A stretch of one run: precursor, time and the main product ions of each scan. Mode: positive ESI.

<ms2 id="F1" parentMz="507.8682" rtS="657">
<mz_array>133.086 166.090 177.111 421.240</mz_array>
<intensity_array>82 85 73 100</intensity_array>
</ms2>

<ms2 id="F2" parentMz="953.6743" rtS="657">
<mz_array>953.674</mz_array>
<intensity_array>100</intensity_array>
</ms2>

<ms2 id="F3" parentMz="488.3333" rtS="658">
<mz_array>144.076 177.113 221.139 377.211 481.266 488.334</mz_array>
<intensity_array>5 5 4 4 6 100</intensity_array>
</ms2>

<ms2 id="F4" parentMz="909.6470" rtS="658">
<mz_array>178.119 909.649</mz_array>
<intensity_array>1 100</intensity_array>
</ms2>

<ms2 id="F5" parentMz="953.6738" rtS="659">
<mz_array>177.115 953.675</mz_array>
<intensity_array>3 100</intensity_array>
</ms2>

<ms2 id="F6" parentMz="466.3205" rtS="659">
<mz_array>466.317</mz_array>
<intensity_array>100</intensity_array>
</ms2>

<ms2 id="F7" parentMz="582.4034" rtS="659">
<mz_array>173.154 582.403</mz_array>
<intensity_array>2 100</intensity_array>
</ms2>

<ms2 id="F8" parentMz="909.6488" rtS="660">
<mz_array>909.648</mz_array>
<intensity_array>100</intensity_array>
</ms2>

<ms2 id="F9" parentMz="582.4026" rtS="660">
<mz_array>173.156 429.281 582.402</mz_array>
<intensity_array>1 1 100</intensity_array>
</ms2>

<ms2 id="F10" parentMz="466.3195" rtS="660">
<mz_array>133.089 437.233 466.318</mz_array>
<intensity_array>11 19 100</intensity_array>
</ms2>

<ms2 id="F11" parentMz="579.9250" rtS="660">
<mz_array>173.153 311.220 371.239 429.282 485.349 563.367</mz_array>
<intensity_array>100 56 69 72 50 43</intensity_array>
</ms2>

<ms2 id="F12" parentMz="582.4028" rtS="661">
<mz_array>115.110 117.094 173.154 311.214 387.272 564.380 582.402</mz_array>
<intensity_array>1 1 2 1 1 1 100</intensity_array>
</ms2>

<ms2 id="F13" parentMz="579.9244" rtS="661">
<mz_array>115.114 117.092 173.155 185.136 231.193 311.216 371.245 445.323</mz_array>
<intensity_array>30 28 100 23 22 19 31 22</intensity_array>
</ms2>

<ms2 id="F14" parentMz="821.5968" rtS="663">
<mz_array>133.086 821.596</mz_array>
<intensity_array>1 100</intensity_array>
</ms2>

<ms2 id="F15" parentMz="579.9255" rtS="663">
<mz_array>115.111 117.092 173.155 311.216 371.239 387.263 563.385</mz_array>
<intensity_array>53 30 100 36 38 60 41</intensity_array>
</ms2>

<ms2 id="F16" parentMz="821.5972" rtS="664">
<mz_array>821.596 821.797</mz_array>
<intensity_array>100 1</intensity_array>
</ms2>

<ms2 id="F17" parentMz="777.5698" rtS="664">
<mz_array>133.084 777.570</mz_array>
<intensity_array>1 100</intensity_array>
</ms2>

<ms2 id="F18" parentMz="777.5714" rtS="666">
<mz_array>777.570</mz_array>
<intensity_array>100</intensity_array>
</ms2>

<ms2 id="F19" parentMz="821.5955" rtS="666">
<mz_array>734.534 821.593</mz_array>
<intensity_array>3 100</intensity_array>
</ms2>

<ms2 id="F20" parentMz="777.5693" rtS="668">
<mz_array>177.115 777.569</mz_array>
<intensity_array>1 100</intensity_array>
</ms2>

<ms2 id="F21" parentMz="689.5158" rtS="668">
<mz_array>689.518 689.678</mz_array>
<intensity_array>100 1</intensity_array>
</ms2>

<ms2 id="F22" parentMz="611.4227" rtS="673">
<mz_array>255.236 283.266 611.424</mz_array>
<intensity_array>6 4 100</intensity_array>
</ms2>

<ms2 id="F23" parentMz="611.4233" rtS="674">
<mz_array>173.154 255.229 611.423</mz_array>
<intensity_array>2 3 100</intensity_array>
</ms2>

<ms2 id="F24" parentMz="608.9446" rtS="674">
<mz_array>115.110 173.154 255.233 283.264 311.219 429.283 445.309 605.473</mz_array>
<intensity_array>40 100 40 39 20 25 23 22</intensity_array>
</ms2>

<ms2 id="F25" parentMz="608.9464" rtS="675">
<mz_array>115.112 173.155 174.158 185.135 255.233 283.264 309.277 369.267 371.239 429.275</mz_array>
<intensity_array>48 90 52 37 100 56 71 39 40 43</intensity_array>
</ms2>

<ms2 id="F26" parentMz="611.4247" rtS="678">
<mz_array>115.113 173.152 255.229 256.236 283.264 309.279 310.280 608.564 609.567 611.424</mz_array>
<intensity_array>1 2 2 1 1 1 1 1 1 100</intensity_array>
</ms2>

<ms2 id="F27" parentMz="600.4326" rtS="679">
<mz_array>115.111 117.092 173.154 174.156 175.136 231.195 311.218 371.244 485.342 543.383</mz_array>
<intensity_array>23 26 100 17 21 25 17 24 17 17</intensity_array>
</ms2>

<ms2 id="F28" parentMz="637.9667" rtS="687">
<mz_array>173.154 281.244 283.264 284.270 307.263 309.280 515.393 635.579</mz_array>
<intensity_array>43 49 100 36 74 86 31 39</intensity_array>
</ms2>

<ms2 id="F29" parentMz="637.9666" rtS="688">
<mz_array>115.110 173.156 282.248 283.262 284.269 307.263 308.269 309.277 634.574 635.577</mz_array>
<intensity_array>32 37 36 100 41 59 28 76 28 32</intensity_array>
</ms2>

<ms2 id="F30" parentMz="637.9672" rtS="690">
<mz_array>115.113 173.154 281.247 283.264 284.270 307.262 309.277 311.298 369.263 634.581</mz_array>
<intensity_array>36 100 26 85 29 26 26 30 24 26</intensity_array>
</ms2>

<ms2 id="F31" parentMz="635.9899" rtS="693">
<mz_array>115.112 117.092 173.153 185.136 231.197 281.250 283.264 284.267 307.265 309.279</mz_array>
<intensity_array>30 24 100 36 23 24 93 34 70 32</intensity_array>
</ms2>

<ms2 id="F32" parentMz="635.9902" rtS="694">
<mz_array>115.113 173.154 174.157 281.248 283.264 284.267 307.264 309.277 371.243 427.306</mz_array>
<intensity_array>32 100 27 33 92 35 51 22 21 19</intensity_array>
</ms2>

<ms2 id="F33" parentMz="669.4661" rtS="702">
<mz_array>311.294 312.298 666.630 667.642 669.464</mz_array>
<intensity_array>41 9 5 8 100</intensity_array>
</ms2>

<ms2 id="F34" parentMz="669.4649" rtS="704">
<mz_array>173.153 231.197 311.296 312.296 487.315 666.636 667.636 669.466</mz_array>
<intensity_array>3 1 9 4 1 3 2 100</intensity_array>
</ms2>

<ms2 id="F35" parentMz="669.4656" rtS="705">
<mz_array>115.113 173.154 185.142 231.200 311.218 311.296 312.299 666.636 667.646 669.466</mz_array>
<intensity_array>1 3 1 1 1 4 1 1 1 100</intensity_array>
</ms2>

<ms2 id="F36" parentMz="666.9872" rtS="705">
<mz_array>115.112 173.155 174.156 231.195 289.233 311.294 312.299 369.264 371.232 429.283</mz_array>
<intensity_array>24 70 15 19 10 100 37 10 10 10</intensity_array>
</ms2>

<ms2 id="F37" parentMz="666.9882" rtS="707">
<mz_array>115.112 173.154 185.133 231.195 311.295 312.297 371.238 427.300 429.284 503.361</mz_array>
<intensity_array>35 96 23 23 100 21 17 12 17 13</intensity_array>
</ms2>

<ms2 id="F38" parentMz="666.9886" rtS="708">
<mz_array>115.113 117.092 173.155 185.137 231.198 311.219 311.295 312.298 485.344 664.549</mz_array>
<intensity_array>29 19 100 13 35 12 78 20 12 18</intensity_array>
</ms2>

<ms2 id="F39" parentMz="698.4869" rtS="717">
<mz_array>698.487</mz_array>
<intensity_array>100</intensity_array>
</ms2>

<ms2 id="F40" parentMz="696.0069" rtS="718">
<mz_array>173.156 231.192 311.295</mz_array>
<intensity_array>100 49 63</intensity_array>
</ms2>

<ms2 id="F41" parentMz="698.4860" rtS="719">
<mz_array>115.116 173.154 185.136 311.218 698.485</mz_array>
<intensity_array>1 2 1 1 100</intensity_array>
</ms2>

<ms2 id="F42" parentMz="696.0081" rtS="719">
<mz_array>115.111 173.153 185.133 231.196 233.178 487.323</mz_array>
<intensity_array>28 100 17 27 19 23</intensity_array>
</ms2>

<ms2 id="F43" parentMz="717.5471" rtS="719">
<mz_array>714.520 715.515 717.548</mz_array>
<intensity_array>10 4 100</intensity_array>
</ms2>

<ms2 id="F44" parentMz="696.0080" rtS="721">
<mz_array>115.112 117.091 173.154 174.162 185.135 214.156 231.195 289.234 371.238 485.345</mz_array>
<intensity_array>27 31 100 13 18 14 26 13 13 21</intensity_array>
</ms2>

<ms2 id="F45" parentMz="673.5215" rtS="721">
<mz_array>283.267 673.521</mz_array>
<intensity_array>2 100</intensity_array>
</ms2>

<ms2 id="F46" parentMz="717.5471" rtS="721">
<mz_array>714.518 717.545</mz_array>
<intensity_array>4 100</intensity_array>
</ms2>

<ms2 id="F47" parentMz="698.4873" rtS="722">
<mz_array>115.113 173.154 174.156 185.134 698.487</mz_array>
<intensity_array>1 2 1 1 100</intensity_array>
</ms2>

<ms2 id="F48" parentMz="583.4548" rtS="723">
<mz_array>283.266 583.454</mz_array>
<intensity_array>7 100</intensity_array>
</ms2>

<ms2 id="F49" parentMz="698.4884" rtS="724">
<mz_array>115.113 173.155 185.135 231.198 698.487</mz_array>
<intensity_array>1 2 1 1 100</intensity_array>
</ms2>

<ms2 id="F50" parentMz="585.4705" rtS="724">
<mz_array>583.454 585.470</mz_array>
<intensity_array>16 100</intensity_array>
</ms2>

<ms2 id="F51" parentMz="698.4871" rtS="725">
<mz_array>115.113 117.091 173.155 174.158 185.136 231.196 698.487</mz_array>
<intensity_array>1 1 2 1 1 1 100</intensity_array>
</ms2>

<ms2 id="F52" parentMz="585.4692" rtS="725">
<mz_array>583.449 585.469</mz_array>
<intensity_array>12 100</intensity_array>
</ms2>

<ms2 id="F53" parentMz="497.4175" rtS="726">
<mz_array>250.251 270.313 298.273 494.565 495.570 497.416</mz_array>
<intensity_array>2 2 3 19 16 100</intensity_array>
</ms2>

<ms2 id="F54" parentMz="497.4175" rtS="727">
<mz_array>270.316 494.565 495.567 497.418</mz_array>
<intensity_array>2 19 21 100</intensity_array>
</ms2>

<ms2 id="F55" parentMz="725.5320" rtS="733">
<mz_array>173.153 429.294</mz_array>
<intensity_array>100 43</intensity_array>
</ms2>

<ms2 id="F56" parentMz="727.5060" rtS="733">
<mz_array>115.112 727.505</mz_array>
<intensity_array>3 100</intensity_array>
</ms2>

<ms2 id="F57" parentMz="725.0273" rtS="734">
<mz_array>115.113 173.154 185.136 231.194</mz_array>
<intensity_array>43 100 51 56</intensity_array>
</ms2>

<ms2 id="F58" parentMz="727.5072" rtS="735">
<mz_array>117.091 173.154 175.131 185.134 232.200 243.178 369.261 371.240 601.434 727.507</mz_array>
<intensity_array>1 5 1 1 1 1 1 1 1 100</intensity_array>
</ms2>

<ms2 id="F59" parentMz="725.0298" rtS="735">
<mz_array>115.113 117.092 173.154 175.134 185.133 214.159 231.199 233.178 243.181 722.793</mz_array>
<intensity_array>36 31 100 18 22 25 23 24 17 17</intensity_array>
</ms2>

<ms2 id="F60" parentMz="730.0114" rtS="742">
<mz_array>727.508 728.009 728.510</mz_array>
<intensity_array>100 94 46</intensity_array>
</ms2>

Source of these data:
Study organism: Homo sapiens
Mass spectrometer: maXis
This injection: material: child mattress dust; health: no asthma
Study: Mattress Dust
